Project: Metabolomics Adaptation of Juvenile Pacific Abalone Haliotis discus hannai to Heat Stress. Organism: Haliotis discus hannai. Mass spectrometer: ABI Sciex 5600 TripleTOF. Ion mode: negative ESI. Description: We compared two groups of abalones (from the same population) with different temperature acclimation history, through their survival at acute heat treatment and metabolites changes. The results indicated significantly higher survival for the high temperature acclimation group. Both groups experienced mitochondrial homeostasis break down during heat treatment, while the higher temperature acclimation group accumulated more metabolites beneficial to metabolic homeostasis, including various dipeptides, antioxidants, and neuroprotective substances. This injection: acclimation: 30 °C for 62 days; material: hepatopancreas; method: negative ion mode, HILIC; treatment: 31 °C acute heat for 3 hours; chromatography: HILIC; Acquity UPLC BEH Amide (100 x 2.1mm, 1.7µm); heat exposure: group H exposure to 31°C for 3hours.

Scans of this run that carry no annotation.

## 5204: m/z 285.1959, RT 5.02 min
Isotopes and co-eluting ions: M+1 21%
59.0138, 100; 225.1562, 7; 83.0505, 5; 114.9852, 5
60.9950, 3

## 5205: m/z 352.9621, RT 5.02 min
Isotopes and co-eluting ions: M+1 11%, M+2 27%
59.0149, 100; 156.9881, 13

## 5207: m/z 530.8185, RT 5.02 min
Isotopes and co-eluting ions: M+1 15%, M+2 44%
236.8600, 100; 334.8361, 86; 451.3180, 30; 60.9928, 13
59.0149, 4; 116.9556, 4; 134.9406, 4; 156.9934, 4
200.0598, 4; 267.0770, 4; 272.8331, 4; 326.8179, 4
374.7914, 4; 376.7691, 4; 406.7339, 4; 432.8050, 4
72.9673, 4; 81.9757, 4; 96.0395, 4; 132.9499, 4
162.9421, 4; 178.0361, 4

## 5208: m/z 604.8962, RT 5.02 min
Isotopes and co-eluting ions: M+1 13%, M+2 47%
156.9863, 100; 114.9792, 11; 116.9571, 11; 59.0182, 7
158.9716, 7; 236.8622, 7; 254.9628, 7; 334.8387, 7
60.9972, 4; 160.9766, 4; 302.0481, 4; 305.1186, 4
310.9219, 4; 352.9412, 4; 392.8704, 4; 408.7686, 4
488.7736, 4; 505.1134, 4; 530.7643, 4; 531.1561, 4
532.7897, 4; 570.7458, 4

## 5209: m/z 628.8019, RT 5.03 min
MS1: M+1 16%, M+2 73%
334.8387, 100; 432.8167, 87; 236.8579, 15; 72.9673, 10
116.9586, 10; 160.9498, 10; 59.0149, 5; 114.9807, 5
156.9969, 5; 158.9716, 5; 370.8352, 5; 372.9192, 5
374.7505, 5; 393.1629, 5; 424.7967, 5; 474.7212, 5
530.7870, 5; 82.9596, 4; 98.9520, 4; 118.9550, 4
124.0056, 4; 134.9439, 4

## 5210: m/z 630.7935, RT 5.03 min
334.8335, 100; 390.8036, 98; 432.8109, 57; 336.8320, 50
434.8070, 40; 156.9934, 39; 59.0149, 17; 141.0199, 17
236.8622, 17; 60.9917, 11; 116.9678, 11; 238.9952, 11
292.8289, 11; 336.9687, 11; 372.8297, 11; 488.7954, 11
158.9699, 6; 238.8627, 6; 310.8079, 6; 312.7881, 6
333.8057, 6; 408.7601, 6

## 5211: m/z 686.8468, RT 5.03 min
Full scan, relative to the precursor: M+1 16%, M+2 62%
392.8788, 100; 490.8481, 19; 156.9916, 17; 294.9030, 15

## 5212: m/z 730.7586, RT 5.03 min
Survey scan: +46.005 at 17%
472.7453, 100; 392.8788, 99; 570.7122, 84; 474.8774, 68
156.9899, 41; 294.8982, 41; 376.9055, 41; 434.8246, 41
436.9253, 41; 490.7921, 41; 160.9481, 27; 338.9424, 27
374.7614, 27; 488.7705, 27; 532.7800, 27; 534.7735, 27
588.7464, 27; 59.0149, 14; 116.9526, 14; 158.9770, 14
278.9157, 14; 334.8258, 14

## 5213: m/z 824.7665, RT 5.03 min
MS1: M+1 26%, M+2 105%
530.7902, 100; 628.7604, 85; 156.9934, 39; 432.8079, 39
59.0160, 19; 158.9734, 19; 294.8958, 10; 334.8361, 10
434.8188, 10; 436.8960, 10; 524.7660, 10; 570.7391, 10
626.6584, 10; 664.6443, 10; 667.0812, 10; 700.6942, 10
726.7217, 10; 116.9602, 8; 141.0132, 8; 157.9933, 8
186.0197, 8; 198.0473, 8

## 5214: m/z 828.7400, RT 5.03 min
570.7189, 100; 588.7532, 87; 668.6937, 62; 156.9934, 57
686.7292, 45; 534.8905, 34; 630.7776, 34; 436.9165, 23
472.7514, 23; 474.8621, 23; 488.7830, 23; 530.7838, 23
532.7865, 23; 572.8561, 23; 586.7601, 23; 628.7745, 23
632.7981, 23; 642.6780, 23; 684.7236, 23; 766.6703, 23
59.0171, 11; 114.9777, 11

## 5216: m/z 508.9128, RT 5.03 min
156.9951, 100; 59.0171, 50; 158.9876, 50; 430.7522, 50
114.9551, 25; 472.7484, 25; 60.0167, 21; 124.1528, 21
128.0712, 21; 163.0156, 21; 214.9340, 21; 236.8536, 21
251.0444, 21; 276.0598, 21; 277.1279, 21; 312.2664, 21
312.8055, 21; 377.1429, 21; 389.0442, 21; 392.9568, 21
396.1669, 21; 404.1109, 21

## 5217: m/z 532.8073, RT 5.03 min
334.8412, 100; 236.8557, 77; 238.8670, 48; 292.8289, 48
336.8397, 38; 156.9951, 19; 326.8255, 19; 390.8063, 19
59.0182, 10; 141.0233, 10; 275.0520, 10; 310.7930, 10
378.7712, 10; 408.7771, 10; 453.0183, 10; 90.9833, 8
110.0219, 8; 132.9499, 8; 168.0819, 8; 235.1351, 8
236.1274, 8; 272.8540, 8

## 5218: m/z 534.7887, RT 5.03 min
156.9899, 100; 374.7696, 88; 336.8371, 54; 141.0149, 43
238.8627, 43; 59.0149, 32; 236.8622, 32; 294.8330, 32
158.9841, 21; 240.9588, 21; 294.9634, 21; 334.8387, 21
392.7813, 21; 142.9893, 11; 238.9930, 11; 278.9110, 11
292.8240, 11; 338.8363, 11; 338.9605, 11; 60.9950, 9
71.0237, 9; 118.9611, 9

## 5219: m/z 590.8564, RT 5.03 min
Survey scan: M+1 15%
156.9899, 100; 350.8665, 78; 294.9055, 51; 296.9022, 40
392.8871, 28; 448.8376, 12; 394.8757, 12; 59.0149, 10
158.9858, 8; 196.9217, 4; 252.8937, 4

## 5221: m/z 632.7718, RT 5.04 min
374.7723, 100; 472.7484, 93; 156.9951, 56; 334.8361, 40
336.8448, 32; 376.9082, 32; 390.8036, 32; 278.9251, 24
392.7924, 24; 434.8305, 24; 490.7703, 24; 141.0132, 16
236.8557, 16; 294.8210, 16; 294.9634, 16; 338.9424, 16
352.8514, 16; 570.7156, 16; 59.0182, 8; 116.9647, 8
158.9646, 8; 241.0024, 8

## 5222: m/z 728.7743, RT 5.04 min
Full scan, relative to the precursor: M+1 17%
488.7892, 100; 532.7963, 100; 432.8225, 80; 434.8012, 80
116.9647, 40; 156.9951, 40; 158.9699, 40; 336.8448, 40
390.8036, 40; 530.7740, 40; 586.7533, 40; 60.9983, 20
160.9552, 20; 236.8514, 20; 240.9588, 20; 334.8541, 20
338.9424, 20; 472.7270, 20; 506.6970, 20; 506.8488, 20
524.7531, 20; 606.1715, 20

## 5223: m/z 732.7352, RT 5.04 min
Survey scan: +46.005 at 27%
156.9881, 100; 528.7202, 100; 572.7283, 100; 334.8978, 75
430.7376, 75; 472.7606, 75; 474.7549, 75; 474.8804, 75
476.8363, 75; 488.7705, 75; 570.7189, 75; 626.6936, 75
59.0138, 50; 376.9109, 50; 378.8587, 50; 392.8704, 50
492.7679, 50; 158.9663, 25; 278.9392, 25; 336.8294, 25
340.9271, 25; 374.7832, 25

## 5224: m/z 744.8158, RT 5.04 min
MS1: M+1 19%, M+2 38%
352.9464, 100; 156.9934, 75; 114.9777, 50; 584.6379, 50
59.0160, 25; 116.9632, 25; 160.9570, 25; 254.9673, 25
350.8586, 25; 394.8813, 25; 438.8898, 25; 448.8495, 25
450.8345, 25; 474.8682, 25; 492.8895, 25; 496.7032, 25
514.6967, 25; 548.8323, 25; 60.0145, 21; 294.8934, 21
366.9405, 21; 377.9211, 21

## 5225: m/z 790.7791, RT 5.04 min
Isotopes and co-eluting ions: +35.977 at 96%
586.7533, 100; 532.7833, 56; 684.7457, 53; 488.7767, 47
530.7805, 40; 432.8225, 22; 630.7635, 22; 550.8358, 18
156.9899, 13; 434.8129, 13; 450.8375, 13; 546.8062, 9
548.8191, 9; 628.7709, 9; 648.7988, 9; 59.0160, 4
72.9733, 4; 114.9777, 4; 334.8438, 4; 336.8371, 4
352.8831, 4; 390.8008, 4

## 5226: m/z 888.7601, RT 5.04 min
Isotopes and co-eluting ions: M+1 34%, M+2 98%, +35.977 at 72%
684.7273, 100; 630.7565, 65; 782.7148, 48; 586.7465, 47
628.7639, 36; 532.7833, 29; 728.7574, 29; 488.7892, 22
59.0149, 15; 156.9899, 15; 434.8188, 15; 450.8434, 15
530.7870, 15; 548.8060, 15; 646.7530, 15; 648.7702, 15
726.7406, 15; 826.7013, 15; 432.8167, 7; 494.8539, 7
550.8292, 7; 588.8555, 7

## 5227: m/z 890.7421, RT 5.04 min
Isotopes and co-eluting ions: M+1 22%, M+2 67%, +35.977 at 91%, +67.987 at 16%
686.7219, 100; 766.6782, 84; 668.6937, 38; 588.7566, 21
630.7811, 21; 784.7094, 21; 156.9899, 16; 570.7089, 16
632.7698, 16; 684.7420, 16; 730.7467, 16; 59.0160, 10
532.7800, 10; 586.7533, 10; 728.7574, 10; 432.8021, 5
472.7575, 5; 490.7734, 5; 492.8490, 5; 534.7898, 5
594.8041, 5; 628.7675, 5

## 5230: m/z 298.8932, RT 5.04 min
98.9493, 100; 236.8602, 68; 59.0128, 51; 130.9355, 17
60.9939, 16; 59.9862, 9; 72.9686, 8; 201.0231, 6
223.0275, 6; 116.9587, 5; 157.0340, 3; 160.0260, 3

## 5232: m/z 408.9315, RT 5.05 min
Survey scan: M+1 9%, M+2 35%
59.0139, 100; 156.9900, 80; 236.8667, 80; 87.0052, 20
98.9479, 20; 238.8564, 20; 292.8339, 20; 311.1501, 20
365.1206, 20; 72.9902, 17; 80.9167, 17; 81.9516, 17
89.9568, 17; 101.0233, 17; 122.0760, 17; 142.0516, 17
158.0429, 17; 167.0978, 17; 170.1306, 17; 181.1039, 17
196.0787, 17; 201.0311, 17

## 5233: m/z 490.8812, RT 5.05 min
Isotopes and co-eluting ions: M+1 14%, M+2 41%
156.9900, 100; 59.0150, 52; 294.9057, 28; 334.8312, 6
236.8581, 3; 238.8651, 3; 257.0835, 3; 336.8297, 3
72.9926, 3; 112.9839, 3; 116.9572, 3; 119.0195, 3
125.0219, 3; 126.0359, 3; 128.0347, 3; 146.9861, 3
153.0619, 3; 158.8584, 3; 169.0618, 3; 187.0178, 3
196.9219, 3; 207.0490, 3

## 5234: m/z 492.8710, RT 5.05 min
156.9900, 100; 59.0128, 60; 294.9057, 27; 252.8916, 25
350.8773, 7; 158.9877, 5; 296.8806, 5; 336.8348, 5
392.8791, 5; 114.9763, 2; 270.8407, 2; 395.1525, 2
61.0192, 2; 99.0429, 2; 110.0382, 2; 112.9839, 2
153.0810, 2; 174.0554, 2; 175.0673, 2; 177.0214, 2
198.9246, 2; 200.7742, 2

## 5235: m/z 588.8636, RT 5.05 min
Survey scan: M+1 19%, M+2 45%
294.8960, 100; 156.9900, 73; 392.8847, 30; 59.0150, 12
238.8564, 6; 252.9028, 6; 334.8389, 6; 434.8045, 6
114.9808, 5; 116.9603, 5; 122.9828, 5; 141.0184, 5
143.0785, 5; 161.0712, 5; 219.0869, 5; 240.8521, 5
296.9194, 5; 330.8957, 5; 350.8904, 5; 361.8653, 5
368.7952, 5; 372.0353, 5

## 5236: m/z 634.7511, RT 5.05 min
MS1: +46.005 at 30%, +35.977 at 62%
474.7430, 100; 376.9167, 60; 430.7467, 60; 156.9953, 40
278.9348, 40; 334.8904, 40; 374.7753, 40; 376.7694, 40
392.8791, 40; 432.8171, 40; 472.7518, 40; 528.7271, 40
280.8792, 20; 294.9129, 20; 296.9097, 20; 336.8245, 20
368.7412, 20; 438.9402, 20; 492.7714, 20; 496.7193, 20
60.9895, 17; 113.0242, 17

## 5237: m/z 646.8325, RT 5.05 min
156.9900, 100; 72.9770, 33; 160.9482, 33; 294.9081, 33
296.8782, 33; 334.8492, 33; 352.8279, 33; 352.9467, 33
376.7776, 33; 394.8844, 33; 401.8770, 33; 416.7689, 33
430.7321, 33; 448.8528, 33; 460.7324, 33; 472.7549, 33
116.9587, 29; 143.9725, 29; 170.9675, 29; 252.8916, 29
254.9586, 29; 292.9782, 29

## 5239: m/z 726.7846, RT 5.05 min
432.8025, 100; 114.9793, 50; 156.9882, 50; 394.8732, 50
530.7842, 50; 569.1191, 50; 59.0096, 25; 158.9736, 25
334.8518, 25; 450.8588, 25; 628.7363, 25; 116.9633, 21
160.9482, 21; 213.0203, 21; 236.9879, 21; 252.8961, 21
279.0498, 21; 280.1189, 21; 294.8960, 21; 313.0916, 21
343.1131, 21; 347.1179, 21

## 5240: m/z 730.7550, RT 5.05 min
472.7579, 100; 570.7228, 80; 588.7571, 60; 374.7780, 40
376.9004, 40; 490.7863, 40; 508.7398, 40; 436.8141, 20
474.8717, 20; 488.7802, 20; 532.7513, 20; 118.9581, 17
124.0089, 17; 156.9917, 17; 159.9567, 17; 212.9588, 17
236.8516, 17; 278.9254, 17; 285.9253, 17; 306.0868, 17
334.8389, 17; 336.8374, 17

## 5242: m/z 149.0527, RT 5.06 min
59.0171, 100; 43.0251, 50; 44.9949, 50; 57.0325, 50
73.0310, 50; 55.0183, 43; 69.0376, 43; 71.0131, 43
85.0306, 43

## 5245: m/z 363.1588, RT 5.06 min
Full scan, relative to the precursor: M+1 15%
238.8607, 100; 87.0091, 20; 60.9950, 12; 98.0622, 9
98.9507, 6; 116.9603, 6; 236.8646, 6; 59.0193, 3
72.9698, 3; 100.9513, 3; 118.9581, 3; 130.9419, 3
132.9354, 3; 135.0338, 3; 170.0500, 3; 74.9712, 3
79.9639, 3; 84.0177, 3; 124.0058, 3; 153.0532, 3
155.9212, 3; 162.9906, 3

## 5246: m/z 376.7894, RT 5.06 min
238.8564, 100; 59.0182, 33; 141.0134, 33; 160.0154, 33
236.8624, 33; 72.0102, 29; 84.0216, 29; 87.0065, 29
98.9520, 29; 124.0089, 29; 134.0444, 29; 154.0388, 29
156.9953, 29; 159.0374, 29; 162.0519, 29; 166.0278, 29
170.0445, 29; 178.9844, 29; 181.0585, 29; 206.0130, 29
241.0376, 29; 242.0772, 29

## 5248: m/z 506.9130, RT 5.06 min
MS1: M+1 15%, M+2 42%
59.0139, 100; 156.9900, 100; 334.0705, 50; 79.9589, 43
91.0585, 43; 97.0309, 43; 138.0239, 43; 179.0540, 43
187.1101, 43; 207.0551, 43; 215.9366, 43; 240.0197, 43
243.0884, 43; 252.1168, 43; 255.7603, 43; 282.1406, 43
291.1817, 43; 300.0587, 43; 300.1853, 43; 310.8057, 43
312.9922, 43; 340.2039, 43

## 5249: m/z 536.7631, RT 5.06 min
374.7726, 100; 236.8602, 60; 278.9254, 60; 141.0167, 40
156.9935, 40; 376.7776, 40; 430.7379, 40; 89.0236, 20
242.9548, 20; 338.8289, 20; 394.7699, 20; 447.1306, 20
474.6726, 20; 60.9928, 17; 80.9167, 17; 116.9557, 17
142.9760, 17; 156.0617, 17; 186.0217, 17; 238.8651, 17
240.8587, 17; 240.9656, 17

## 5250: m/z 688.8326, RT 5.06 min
392.8763, 100; 350.8694, 44; 448.8439, 29; 394.8760, 23
546.8198, 23; 156.9829, 18; 490.8485, 18; 294.9081, 12
492.8557, 12; 158.9895, 6; 296.9049, 6; 528.7982, 6
59.0139, 5; 143.0835, 5; 173.0760, 5; 173.8034, 5
225.0721, 5; 227.1006, 5; 278.9395, 5; 303.1190, 5
332.8516, 5; 344.0352, 5

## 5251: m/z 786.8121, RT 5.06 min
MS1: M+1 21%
546.8033, 100; 392.8680, 63; 394.8872, 48; 448.8350, 48
490.8734, 48; 492.8494, 32; 350.8615, 16; 588.8287, 16
644.7858, 16; 156.9829, 14; 294.9057, 14; 402.2292, 14
410.0030, 14; 410.1253, 14; 430.9305, 14; 490.7084, 14
493.9950, 14; 494.8575, 14; 501.8596, 14; 528.9048, 14
547.0564, 14; 584.7709, 14

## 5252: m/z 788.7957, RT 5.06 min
530.8101, 100; 548.8262, 60; 628.7609, 60; 59.0150, 40
432.8112, 40; 450.8289, 40; 492.8369, 40; 156.9970, 20
352.8596, 20; 392.8652, 20; 448.8320, 20; 490.8454, 20
494.8293, 20; 546.8099, 20; 646.7428, 20; 690.9825, 20
729.2513, 20; 350.8773, 17; 394.8732, 17; 431.7389, 17
434.7430, 17; 462.1270, 17

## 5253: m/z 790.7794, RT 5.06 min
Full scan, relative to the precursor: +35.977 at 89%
586.7606, 100; 530.7972, 60; 532.7837, 60; 434.8133, 40
452.8393, 40; 488.7896, 40; 492.8463, 40; 550.8461, 40
156.9953, 20; 432.8229, 20; 433.8087, 20; 450.8528, 20
548.8295, 20; 628.7468, 20; 630.7711, 20; 684.7463, 20
60.9939, 17; 285.0704, 17; 294.8960, 17; 352.8755, 17
383.3225, 17; 390.8094, 17

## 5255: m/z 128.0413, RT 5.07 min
42.0026, 100; 64.9637, 86

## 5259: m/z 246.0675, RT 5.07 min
85.9702, 100; 139.0214, 100; 153.0307, 100; 57.9735, 50
72.0067, 50; 102.0543, 50; 59.0129, 43; 82.9853, 43
103.0234, 43; 107.0341, 43; 137.9926, 43; 141.0035, 43
144.0805, 43; 154.0198, 43; 171.9410, 43; 177.0515, 43
185.0361, 43; 202.0148, 43; 225.0322, 43; 231.0825, 43

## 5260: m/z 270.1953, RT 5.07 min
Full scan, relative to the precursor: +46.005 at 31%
41.9999, 100; 61.9902, 50; 106.9804, 50; 60.0168, 43
68.0151, 43; 68.9967, 43; 87.9542, 43; 94.9780, 43
108.9766, 43; 125.0707, 43; 144.0434, 43; 166.0170, 43
170.0868, 43; 187.0410, 43; 224.1750, 43; 252.0746, 43

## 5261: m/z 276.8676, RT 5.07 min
40.0219, 100; 61.9869, 50; 124.0074, 50; 126.0596, 50
196.9476, 50; 220.8879, 50; 235.9702, 50; 58.0292, 43
59.0139, 43; 74.0059, 43; 75.0090, 43; 82.9751, 43
85.0255, 43; 89.0316, 43; 94.9835, 43; 98.9507, 43
116.9497, 43; 130.9404, 43; 139.0412, 43; 145.0318, 43
146.0880, 43; 158.9489, 43

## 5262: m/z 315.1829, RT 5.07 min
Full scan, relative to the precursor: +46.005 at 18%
255.2281, 100; 59.0129, 17; 217.0057, 11; 254.9812, 11
97.0379, 6; 127.0445, 6; 159.0020, 6; 173.0133, 6
174.9950, 6; 186.1197, 6; 223.0339, 6; 253.1646, 6
271.1695, 6; 41.9953, 5; 72.9986, 5; 83.0519, 5
85.0346, 5; 93.0269, 5; 98.0623, 5; 100.0891, 5
100.9796, 5; 113.0213, 5

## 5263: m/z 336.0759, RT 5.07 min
166.0424, 100; 237.8629, 100; 61.9913, 67; 66.0351, 67
113.0183, 67; 151.0225, 67; 112.0463, 33; 138.0207, 33
139.0330, 33; 178.0514, 33; 192.0637, 33; 243.0557, 33
255.2438, 33; 59.0118, 29; 80.9649, 29; 87.0052, 29
91.0264, 29; 99.0123, 29; 104.0271, 29; 105.0401, 29
110.0250, 29; 111.0016, 29

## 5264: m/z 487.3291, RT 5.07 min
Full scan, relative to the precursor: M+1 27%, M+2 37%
443.2171, 100; 159.0747, 50; 113.0273, 25; 61.9891, 21
72.9962, 21; 111.0193, 21; 112.0374, 21; 116.9315, 21
124.0152, 21; 125.0220, 21; 126.9036, 21; 143.0332, 21
164.1104, 21; 167.0816, 21; 168.9852, 21; 169.9915, 21
179.0636, 21; 181.0322, 21; 201.1010, 21; 204.0854, 21
210.1159, 21; 214.0987, 21

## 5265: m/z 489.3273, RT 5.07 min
155.0417, 100; 159.0800, 100; 229.0809, 100; 443.1964, 100
487.3060, 100; 59.0139, 86; 71.0523, 86; 90.9875, 86
110.0221, 86; 111.0208, 86; 137.0220, 86; 153.0359, 86
154.0616, 86; 168.0257, 86; 171.1110, 86; 182.0812, 86
215.1095, 86; 225.1460, 86; 230.9095, 86; 243.0974, 86
267.0659, 86; 273.1331, 86

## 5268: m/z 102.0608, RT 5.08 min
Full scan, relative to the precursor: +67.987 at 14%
41.9999, 100; 45.9949, 29

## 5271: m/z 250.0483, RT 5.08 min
59.0129, 100; 162.0574, 100; 222.1156, 100; 42.0008, 50
61.9858, 50; 98.0539, 50; 100.0343, 50; 151.0363, 50
218.1168, 50; 234.1195, 50; 43.0215, 43; 69.0376, 43
71.0108, 43; 82.9636, 43; 84.0538, 43; 96.0493, 43
98.9493, 43; 112.0374, 43; 121.0472, 43; 123.0546, 43
124.0215, 43; 130.0270, 43

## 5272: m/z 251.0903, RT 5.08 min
59.0139, 100; 89.0197, 100; 113.0243, 100; 85.0307, 50
95.0164, 50; 234.0571, 50; 44.9978, 43; 71.0144, 43
72.0102, 43; 81.0483, 43; 83.0148, 43; 84.0203, 43
91.0586, 43; 101.0319, 43; 104.0458, 43; 106.9847, 43
112.0508, 43; 124.0059, 43; 127.0524, 43; 129.0146, 43
131.0594, 43; 133.0522, 43

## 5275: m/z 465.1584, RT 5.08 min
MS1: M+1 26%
111.0223, 100; 456.2582, 11; 80.9181, 7; 124.0027, 7
405.1123, 7; 42.0044, 4; 152.0397, 4; 159.0782, 4
204.9113, 4; 362.0982, 4; 414.2398, 4; 447.2320, 4
78.9618, 3; 91.0210, 3; 113.0288, 3; 116.9831, 3
122.0233, 3; 127.0635, 3; 160.0830, 3; 173.1002, 3
179.0579, 3; 223.1368, 3

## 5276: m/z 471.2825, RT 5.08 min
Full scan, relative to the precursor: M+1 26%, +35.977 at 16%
111.0208, 100; 465.3140, 100; 471.2775, 100; 131.0321, 50
159.0747, 50; 177.0215, 50; 198.0793, 50; 429.2346, 50
41.9962, 43; 59.0161, 43; 61.9858, 43; 73.0263, 43
113.0228, 43; 141.0619, 43; 179.0692, 43; 182.0319, 43
183.1180, 43; 195.0707, 43; 210.0853, 43; 215.1074, 43
219.1016, 43; 224.1476, 43

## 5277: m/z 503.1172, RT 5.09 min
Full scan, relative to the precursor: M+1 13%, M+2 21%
111.0193, 100; 61.9891, 33; 159.0765, 33; 405.0812, 33
459.2318, 33; 110.0265, 29; 114.0155, 29; 114.9959, 29
121.9115, 29; 127.0414, 29; 131.0417, 29; 132.0410, 29
133.0133, 29; 144.0282, 29; 156.9936, 29; 170.0501, 29
198.1169, 29; 204.9173, 29; 210.0324, 29; 225.1039, 29
229.1213, 29; 233.2709, 29

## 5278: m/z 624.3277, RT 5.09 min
306.0796, 100; 114.0215, 50; 114.9779, 25; 116.9634, 25
254.0777, 25; 272.0727, 25; 288.0586, 25; 106.9818, 21
124.0059, 21; 143.0450, 21; 153.0342, 21; 156.0671, 21
160.0155, 21; 196.9200, 21; 204.9958, 21; 225.0385, 21
242.0708, 21; 266.1595, 21; 305.1190, 21; 308.0768, 21
374.1121, 21; 382.1791, 21

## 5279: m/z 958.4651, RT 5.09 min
527.2131, 100; 270.1106, 67; 710.6140, 67; 211.0621, 33
256.0909, 33; 381.1331, 33; 652.2552, 33; 708.6412, 33
790.7097, 33; 798.3309, 33; 941.2981, 33; 65.9997, 29
114.0245, 29; 156.9954, 29; 158.9719, 29; 159.9764, 29
168.0348, 29; 255.7829, 29; 272.0820, 29; 306.0722, 29
328.0721, 29; 351.1435, 29

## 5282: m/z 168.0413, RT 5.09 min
79.9551, 100; 59.0171, 10; 93.9740, 10; 106.9817, 7
80.9686, 3; 88.0438, 3; 137.9909, 3; 153.0098, 3
43.0085, 3; 57.9767, 3; 60.9895, 3; 70.0277, 3
87.0576, 3; 87.8988, 3; 92.0266, 3; 119.9750, 3
121.9362, 3

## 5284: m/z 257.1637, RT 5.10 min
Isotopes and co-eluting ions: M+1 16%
59.0128, 100; 130.0878, 53; 83.0506, 46; 111.0178, 21
60.9939, 9; 195.1490, 9; 42.0007, 7; 114.9793, 7
81.0356, 5; 159.0799, 5; 82.0304, 4; 87.0157, 4
88.0398, 4; 98.0232, 4; 99.9457, 4; 100.0792, 4
108.0440, 4; 112.0745, 4; 126.0564, 4; 127.0349, 4
214.0389, 4

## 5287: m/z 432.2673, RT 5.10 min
61.9879, 100; 370.2323, 11; 161.0873, 7; 236.8602, 7
159.0728, 4; 224.1769, 4; 243.1826, 4; 334.2220, 4
352.2422, 4; 370.8815, 4; 402.1953, 4; 104.0371, 3
106.9788, 3; 114.0529, 3; 115.0863, 3; 120.9513, 3
130.0526, 3; 136.0367, 3; 157.0622, 3; 160.0793, 3
162.0233, 3; 181.0566, 3

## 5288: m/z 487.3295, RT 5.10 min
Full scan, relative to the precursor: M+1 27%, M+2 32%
159.0763, 100; 427.2655, 100; 443.2226, 100; 154.0458, 50
357.2181, 50; 61.9890, 43; 97.0116, 43; 110.0220, 43
112.0224, 43; 124.0057, 43; 125.0926, 43; 129.0161, 43
144.0821, 43; 153.0636, 43; 160.0776, 43; 165.0008, 43
167.0433, 43; 184.1004, 43; 186.0524, 43; 187.0390, 43
188.0705, 43; 201.1307, 43

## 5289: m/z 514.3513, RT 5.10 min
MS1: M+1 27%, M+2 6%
61.9890, 100; 452.3340, 12

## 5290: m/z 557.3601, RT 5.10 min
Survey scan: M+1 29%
527.3223, 100; 539.3137, 19; 172.0736, 9; 61.9879, 7
154.0615, 6; 202.0805, 6; 124.0136, 4; 149.0412, 4
334.8286, 4; 428.2886, 4; 452.3310, 4; 497.2894, 4
555.6091, 4

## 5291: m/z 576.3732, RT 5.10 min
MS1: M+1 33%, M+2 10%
124.0073, 100; 557.3297, 32; 527.3094, 8; 122.9735, 3
318.8670, 2; 416.8463, 2; 539.2942, 2

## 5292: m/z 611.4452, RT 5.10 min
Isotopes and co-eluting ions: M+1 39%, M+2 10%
159.0763, 100; 124.0073, 5; 88.0385, 2; 451.3184, 2
576.2352, 2; 593.2633, 2; 59.0139, 2; 96.9617, 2
122.0263, 2; 157.0956, 2; 157.9882, 2; 158.8655, 2
165.9101, 2; 214.0450, 2; 221.9772, 2; 243.1344, 2
245.2910, 2; 271.1276, 2; 273.9719, 2; 282.9153, 2
351.1327, 2; 401.0238, 2
